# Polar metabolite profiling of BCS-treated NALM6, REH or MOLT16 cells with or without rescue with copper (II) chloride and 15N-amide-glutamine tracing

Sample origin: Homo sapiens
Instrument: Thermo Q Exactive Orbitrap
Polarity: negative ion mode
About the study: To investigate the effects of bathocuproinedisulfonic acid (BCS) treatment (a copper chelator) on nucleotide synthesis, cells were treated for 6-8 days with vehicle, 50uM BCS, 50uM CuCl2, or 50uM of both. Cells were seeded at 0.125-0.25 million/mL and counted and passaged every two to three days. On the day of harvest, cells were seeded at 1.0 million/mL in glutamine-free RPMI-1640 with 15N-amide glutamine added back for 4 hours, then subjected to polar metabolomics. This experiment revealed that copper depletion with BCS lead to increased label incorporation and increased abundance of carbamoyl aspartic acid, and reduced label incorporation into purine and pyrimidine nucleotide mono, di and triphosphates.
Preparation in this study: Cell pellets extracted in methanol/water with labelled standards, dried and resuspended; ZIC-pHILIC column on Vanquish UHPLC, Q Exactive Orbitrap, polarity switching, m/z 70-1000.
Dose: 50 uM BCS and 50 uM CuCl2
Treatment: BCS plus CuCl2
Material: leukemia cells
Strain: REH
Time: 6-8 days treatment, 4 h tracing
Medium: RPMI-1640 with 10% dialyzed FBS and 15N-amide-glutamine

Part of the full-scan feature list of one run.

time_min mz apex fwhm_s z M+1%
2.16 192.050 7.9e5 24 - -
2.16 165.042 4.5e5 31 - -
2.16 770.055 3.2e5 13 - -
2.16 289.102 1.8e5 22 - -
2.18 145.054 2.7e6 9 - -
2.18 121.054 2.6e6 9 - -
2.18 257.982 2.2e6 3 - -
2.18 242.177 2.1e6 19 1 14
2.18 171.069 1.5e6 9 - -
2.18 131.038 1.5e6 9 - -
2.18 120.058 1.5e6 9 - -
2.18 133.054 1.4e6 9 - -
2.18 118.043 1.4e6 9 - -
2.18 179.059 1.2e6 9 - -
2.18 159.069 1.2e6 9 - -
2.18 150.069 1.2e6 9 - -
2.18 157.053 1.2e6 9 - -
2.18 162.069 1.1e6 9 - -
2.18 130.043 1.1e6 13 - -
2.18 274.003 9.8e5 4 - -
2.18 147.069 9.1e5 9 - -
2.18 258.008 8.9e5 3 - -
2.18 135.069 8.0e5 9 - -
2.18 119.027 7.8e5 9 - -
2.18 177.080 7.7e5 9 - -
2.18 161.048 7.4e5 9 - -
2.18 202.075 7.1e5 9 - -
2.18 138.069 6.4e5 9 - -
2.18 113.037 6.4e5 9 - -
2.18 178.064 6.2e5 9 - -
2.18 205.074 6.2e5 7 - -
2.18 186.080 6.2e5 9 - -
2.18 160.053 6.0e5 10 - -
2.18 139.053 5.9e5 9 - -
2.18 150.032 5.5e5 7 - -
2.18 146.038 5.4e5 10 - -
2.18 146.074 5.4e5 10 - -
2.18 173.048 5.2e5 9 - -
2.18 272.051 5.1e5 14 1 13
2.18 144.058 4.7e5 10 - -
2.18 138.032 4.6e5 9 - -
2.18 151.064 4.4e5 7 - -
2.18 210.042 4.3e5 16 - -
2.18 225.091 4.0e5 4 - -
2.18 228.090 3.8e5 6 - -
2.18 116.027 3.7e5 13 - -
2.18 232.085 3.5e5 6 - -
2.18 378.023 3.5e5 16 - -
2.18 246.101 3.3e5 4 - -
2.18 138.988 3.2e5 6 - -
2.18 229.085 3.1e5 6 - -
2.18 255.101 3.0e5 3 - -
2.18 165.080 2.9e5 9 - -
2.18 241.085 2.8e5 4 - -
2.18 230.106 2.8e5 5 - -
2.18 229.987 2.7e5 3 - -
2.18 154.949 2.6e5 21 - -
2.18 230.069 2.6e5 4 - -
2.18 259.095 2.6e5 6 - -
2.18 244.085 2.6e5 7 - -
2.18 167.048 2.6e5 9 - -
2.18 243.101 2.6e5 6 - -
2.18 279.045 2.5e5 18 1 10
2.18 235.085 2.2e5 5 - -
2.18 234.101 2.1e5 4 - -
2.18 232.926 2.0e5 10 - -
2.18 231.101 2.0e5 6 - -
2.18 72.993 2.0e5 9 - -
2.18 256.085 2.0e5 6 - -
2.18 271.096 2.0e5 4 - -
2.18 245.972 1.9e5 3 - -
2.18 267.101 1.9e5 6 - -
2.18 123.017 1.9e5 26 - -
2.18 240.090 1.9e5 4 - -
2.18 226.182 1.9e5 25 - -
2.18 229.977 1.8e5 6 - -
2.20 284.051 2.0e5 16 - -
2.20 391.286 1.3e6 16 1 25
2.20 120.022 3.5e5 13 - -
2.22 457.055 5.1e5 13 - -
2.23 148.053 2.5e6 9 - -
2.23 136.053 2.5e6 9 - -
2.23 122.038 2.2e6 9 - -
2.23 302.061 2.0e6 17 1 15
2.23 134.038 1.9e6 9 - -
2.23 163.064 1.8e6 9 - -
2.23 95.025 1.7e6 7 - -
2.23 124.053 1.5e6 9 - -
2.23 82.041 1.5e6 9 - -
2.23 175.064 1.4e6 9 - -
2.23 257.982 1.3e6 3 - -
2.23 98.025 1.3e6 9 - -
2.23 92.026 1.1e6 7 - -
2.23 125.037 1.1e6 9 - -
2.23 108.022 1.1e6 9 - -
2.23 107.026 1.1e6 7 - -
2.23 111.022 9.5e5 9 - -
2.23 110.038 9.1e5 9 - -
2.23 97.041 8.6e5 9 - -
2.23 189.080 8.5e5 9 - -
2.23 111.058 8.3e5 7 - -
2.23 149.048 8.0e5 9 - -
2.23 166.064 6.8e5 9 - -
2.23 164.048 6.7e5 9 - -
2.23 105.047 6.6e5 7 - -
2.23 272.063 6.4e5 17 - -
2.23 123.022 5.6e5 9 - -
2.23 96.009 5.3e5 9 - -
2.23 425.004 4.8e5 10 - -
2.23 112.042 3.9e5 9 - -
2.23 151.011 3.7e5 24 - -
2.23 82.030 3.7e5 44 - -
2.23 396.961 3.1e5 3 - -
2.23 254.053 3.0e5 15 - -
2.23 139.017 2.2e5 15 - -
2.23 79.030 1.7e5 12 - -
2.23 393.982 1.7e5 19 - -
2.25 129.094 8.1e5 19 - -
2.25 268.074 6.5e5 12 1 10
2.25 197.997 3.4e5 12 - -
2.25 438.992 2.1e5 19 - -
2.28 228.161 3.0e5 16 - -
2.28 295.899 2.1e5 10 - -
2.33 171.104 4.2e5 24 - -
2.35 121.001 1.5e6 7 - -
2.35 395.038 2.0e5 3 - -
2.38 646.987 1.6e6 10 1 31
2.40 446.972 9.7e5 7 1 22
2.40 503.983 8.2e5 4 1 20
2.42 560.993 2.3e5 6 - -
2.43 115.078 2.0e6 7 - -
2.43 192.014 1.7e6 9 - -
2.43 277.029 1.6e6 7 1 13
2.43 518.052 1.6e6 4 1 23
2.43 141.984 1.6e6 4 - -
2.43 125.990 1.5e6 9 - -
2.43 136.054 1.4e6 6 - -
2.43 126.997 1.3e6 10 - -
2.43 279.993 1.1e6 6 1 11
2.43 197.013 1.0e6 6 - -
2.43 334.051 1.0e6 6 1 14
2.43 276.012 9.1e5 9 2 25
2.43 703.997 5.6e5 7 - -
2.43 143.981 4.9e5 7 - -
2.43 127.987 4.8e5 9 - -
2.43 128.994 4.4e5 7 - -
2.43 277.010 3.9e5 7 - -
2.43 206.005 3.9e5 9 - -
2.43 176.037 3.5e5 9 - -
2.43 153.024 3.4e5 15 - -
2.43 199.010 3.0e5 4 - -
2.43 396.034 2.5e5 6 - -
2.43 207.013 2.2e5 6 - -
2.43 527.035 2.2e5 10 - -
2.43 183.104 2.2e5 6 - -
2.43 750.546 2.2e5 15 - -
2.43 584.111 2.1e5 6 1 18
2.44 661.057 2.3e6 6 1 32
2.44 515.982 9.9e5 7 1 30
2.44 497.094 5.2e5 7 1 23
2.44 232.025 1.8e5 4 - -
2.44 253.047 1.8e5 4 - -
2.45 133.043 2.2e6 7 - -
2.45 151.053 2.0e6 7 - -
2.45 107.063 1.4e6 7 1 15
2.45 137.037 1.0e6 21 - -
2.45 117.048 6.2e5 7 - -
2.45 134.050 5.8e5 7 - -
2.45 105.047 5.7e5 9 - -
2.45 129.058 5.5e5 16 - -
2.45 167.048 5.5e5 7 - -
2.45 122.027 4.9e5 46 - -
2.45 112.042 4.9e5 9 - -
2.45 94.030 4.1e5 9 - -
2.45 278.014 3.9e5 9 - -
2.45 157.089 2.8e5 19 - -
2.45 140.037 2.8e5 21 - -
2.45 229.024 2.7e5 18 - -
2.45 93.046 2.6e5 6 - -
2.45 173.120 2.5e5 10 - -
2.45 123.011 2.2e5 16 - -
2.47 109.042 2.7e6 6 - -
2.47 132.058 2.5e6 6 - -
2.47 121.001 2.4e6 7 - -
2.47 145.054 1.7e6 6 - -
2.47 148.053 1.7e6 6 - -
2.47 257.982 1.5e6 4 - -
2.47 107.038 1.3e6 6 - -
2.47 134.038 1.2e6 6 - -
2.47 171.069 1.2e6 6 - -
2.47 175.064 1.2e6 6 - -
2.47 131.038 1.1e6 4 - -
2.47 118.043 1.1e6 6 - -
2.47 157.053 1.1e6 6 - -
2.47 163.064 1.1e6 6 - -
2.47 133.054 1.1e6 6 - -
2.47 122.038 9.6e5 6 - -
2.47 159.069 8.6e5 6 - -
2.47 162.069 8.5e5 6 - -
2.47 119.027 8.3e5 6 - -
2.47 150.069 8.1e5 6 - -
2.47 95.025 7.0e5 7 - -
2.47 147.069 6.9e5 6 - -
2.47 160.053 6.9e5 6 - -
2.47 147.058 6.9e5 24 - -
2.47 179.059 6.9e5 6 - -
2.47 124.053 6.7e5 7 - -
2.47 177.079 6.5e5 4 - -
2.47 164.048 6.4e5 6 - -
2.47 125.037 6.2e5 7 - -
2.47 187.064 6.0e5 4 - -
2.47 161.048 5.9e5 4 - -
2.47 258.008 5.6e5 3 - -
2.47 82.041 5.4e5 6 - -
2.47 189.079 5.3e5 6 - -
2.47 202.075 5.3e5 4 - -
2.47 186.080 5.3e5 4 - -
2.47 139.053 4.9e5 7 - -
2.47 205.074 4.9e5 4 - -
2.47 166.063 4.7e5 4 - -
2.47 228.090 4.7e5 3 - -
2.47 146.074 4.7e5 6 - -
2.47 138.069 4.6e5 6 - -
2.47 146.038 4.5e5 6 - -
2.47 152.048 4.5e5 6 - -
2.47 144.058 4.4e5 7 - -
2.47 173.048 4.3e5 4 - -
2.47 107.026 4.2e5 6 - -
2.47 174.069 4.2e5 6 - -
2.47 201.079 4.2e5 4 - -
2.47 123.022 4.1e5 7 - -
2.47 140.048 3.5e5 4 - -
2.47 216.090 3.3e5 6 - -
2.47 177.032 3.2e5 41 - -
2.47 200.059 3.0e5 6 - -
2.47 150.032 3.0e5 7 - -
2.47 191.059 3.0e5 4 - -
2.47 116.027 2.9e5 4 - -
2.47 232.085 2.8e5 4 - -
2.47 213.080 2.8e5 26 - -
2.47 244.085 2.7e5 3 - -
2.47 217.074 2.7e5 4 - -
2.47 243.101 2.5e5 3 - -
2.47 203.059 2.4e5 6 - -
2.47 225.090 2.4e5 3 - -
2.47 241.085 2.3e5 4 - -
2.47 255.101 2.3e5 3 - -
2.47 221.069 2.2e5 3 - -
2.47 242.069 2.1e5 3 - -
2.47 246.100 2.1e5 6 - -
2.47 206.058 2.1e5 10 - -
2.47 273.111 1.9e5 4 - -
2.47 230.105 1.9e5 6 - -
2.47 230.069 1.9e5 3 - -
2.47 235.084 1.8e5 6 - -
2.47 229.977 1.8e5 7 - -
2.47 471.993 1.7e5 7 - -
2.47 253.085 1.7e5 6 - -
2.47 231.089 1.7e5 7 - -
2.50 156.014 2.2e5 82 - -
2.50 183.996 1.8e5 16 - -
2.57 182.988 1.5e6 21 - -
2.57 79.957 1.9e5 9 - -
2.57 135.048 1.8e5 9 - -
2.57 185.113 1.8e5 47 - -
2.60 122.009 1.5e6 6 - -
2.60 220.020 9.9e5 3 - -
2.60 536.097 7.0e5 16 1 30
2.60 548.968 3.3e5 4 - -
2.60 224.979 3.0e5 3 - -
2.60 245.972 2.2e5 4 - -
2.60 162.040 2.1e5 7 - -
2.60 541.052 2.0e5 19 1 38
2.60 504.987 2.0e5 4 - -
2.60 290.991 2.0e5 17 - -
2.60 521.065 1.9e5 9 1 45
2.60 217.977 1.9e5 9 - -
2.60 410.961 1.8e5 4 - -
2.60 165.998 1.7e5 19 - -
2.60 149.001 1.7e5 10 - -
2.65 519.070 2.6e6 15 1 27
2.65 577.123 2.8e5 12 - -
2.66 364.062 2.4e6 22 1 17
2.67 106.042 2.5e6 7 - -
2.67 135.063 6.7e5 13 - -
2.67 135.053 6.2e5 9 - -
2.67 131.038 4.2e5 9 - -
2.67 163.053 3.6e5 59 - -
2.67 107.026 3.1e5 10 - -
2.67 192.068 3.1e5 13 - -
2.67 135.067 2.7e5 6 - -
2.67 161.048 2.5e5 9 - -
2.67 187.064 2.1e5 9 - -
2.67 210.024 2.0e5 15 - -
2.67 128.010 1.9e5 13 - -
2.67 399.052 1.7e5 4 - -
2.69 180.989 1.6e6 73 - -
2.69 177.080 2.1e5 12 - -
2.69 189.079 2.0e5 9 - -
2.69 179.001 1.9e5 10 - -
2.72 220.020 6.6e5 4 - -
2.72 126.013 6.0e5 16 - -
2.72 261.938 5.8e5 15 1 4
2.72 83.014 2.8e5 44 - -
2.72 247.073 2.7e5 22 - -
2.72 154.949 1.9e5 10 - -
2.74 298.998 9.9e5 27 2 30
2.74 232.925 1.7e5 11 - -
2.74 304.497 2.0e6 22 2 29
2.74 310.003 5.6e5 15 - -
2.74 299.996 5.0e5 27 - -
2.74 114.938 5.0e5 22 - -
2.74 132.931 3.0e5 24 - -
2.74 348.963 2.8e5 6 - -
2.77 130.933 6.4e5 25 - -
2.79 144.032 2.6e5 33 - -
2.79 116.936 2.3e5 25 - -
2.79 105.937 2.0e5 18 - -
2.79 347.964 1.9e5 8 2 26
2.82 135.064 4.4e5 22 - -
2.82 101.061 2.3e5 41 - -
2.82 84.009 1.8e5 49 - -
2.87 106.042 2.2e6 6 - -
2.87 447.975 9.1e5 6 - -
2.87 220.020 7.2e5 3 - -
2.87 123.904 6.1e5 18 - -
2.87 407.002 4.2e5 12 1 19
2.87 577.090 3.2e5 7 1 19
2.87 170.997 3.0e5 9 - -
2.87 265.029 3.0e5 22 - -
2.87 190.056 2.8e5 24 - -
2.87 125.902 2.3e5 10 - -
2.87 295.040 2.0e5 21 - -
2.87 309.019 1.9e5 21 - -
2.87 181.063 1.8e5 35 - -
2.89 107.038 1.9e5 27 - -
2.89 115.042 1.8e5 65 - -
2.92 121.031 1.4e6 31 1 6
2.92 209.004 7.4e5 63 - -
2.92 100.041 3.3e5 34 - -
2.92 300.498 1.8e5 6 - -
2.94 340.033 2.9e5 22 - -
2.94 116.037 2.1e5 18 - -
2.97 533.993 3.5e5 21 - -
2.97 548.063 2.9e5 14 - -
2.98 353.050 2.5e5 18 - -
2.99 135.052 3.0e5 7 - -
2.99 299.042 2.4e5 9 - -
3.03 339.030 2.2e6 22 - -
3.04 397.948 1.7e6 6 1 19
3.04 366.971 1.4e6 21 - -
3.04 253.047 2.4e5 14 - -
3.04 179.002 2.1e5 12 - -
3.04 197.978 2.0e5 6 - -
3.06 80.965 1.6e6 59 - -
3.06 74.025 4.4e5 137 - -
3.09 124.996 3.7e5 21 - -
3.11 147.022 1.9e6 65 1 6
3.11 150.991 1.2e6 75 1 16
3.11 161.991 1.1e6 38 - -
3.11 490.882 1.1e6 23 1 23
3.11 220.020 7.1e5 4 - -
3.11 442.933 7.0e5 4 - -
3.11 564.004 6.5e5 6 1 27
3.11 172.959 6.3e5 19 - -
3.11 340.014 5.7e5 12 - -
3.11 209.058 4.9e5 15 - -
3.11 563.020 3.7e5 4 - -
3.11 202.037 3.2e5 10 - -
3.11 179.048 3.0e5 15 - -
3.11 578.074 3.0e5 7 1 25
3.11 224.979 2.9e5 7 - -
3.11 193.063 2.8e5 34 - -
3.11 219.042 2.7e5 13 - -
3.11 379.992 2.5e5 6 - -
3.11 154.949 2.3e5 13 - -
3.11 245.972 2.1e5 3 - -
3.11 232.926 2.1e5 3 - -
3.11 108.005 2.1e5 16 - -
3.11 198.987 1.9e5 18 - -
3.11 132.931 1.7e5 15 - -
3.14 165.998 2.3e5 31 - -
3.14 178.984 1.9e5 6 - -
3.14 178.986 1.8e5 6 - -
3.16 110.993 8.6e5 10 - -
3.19 166.016 2.8e5 53 - -
3.21 126.970 1.9e6 12 - -
3.21 87.045 2.2e5 25 - -
3.24 223.986 5.8e5 4 - -
3.24 224.979 3.3e5 3 - -
3.26 212.975 2.0e5 19 - -
3.31 396.999 2.4e6 3 1 19
3.31 378.989 2.1e6 3 1 16
3.31 149.999 2.0e6 74 - -
3.31 129.021 1.8e6 18 - -
3.31 367.971 1.8e6 3 1 20
3.31 136.061 1.2e6 20 - -
3.31 117.021 1.2e6 45 - -
3.31 135.032 1.1e6 28 - -
3.31 186.006 9.7e5 16 - -
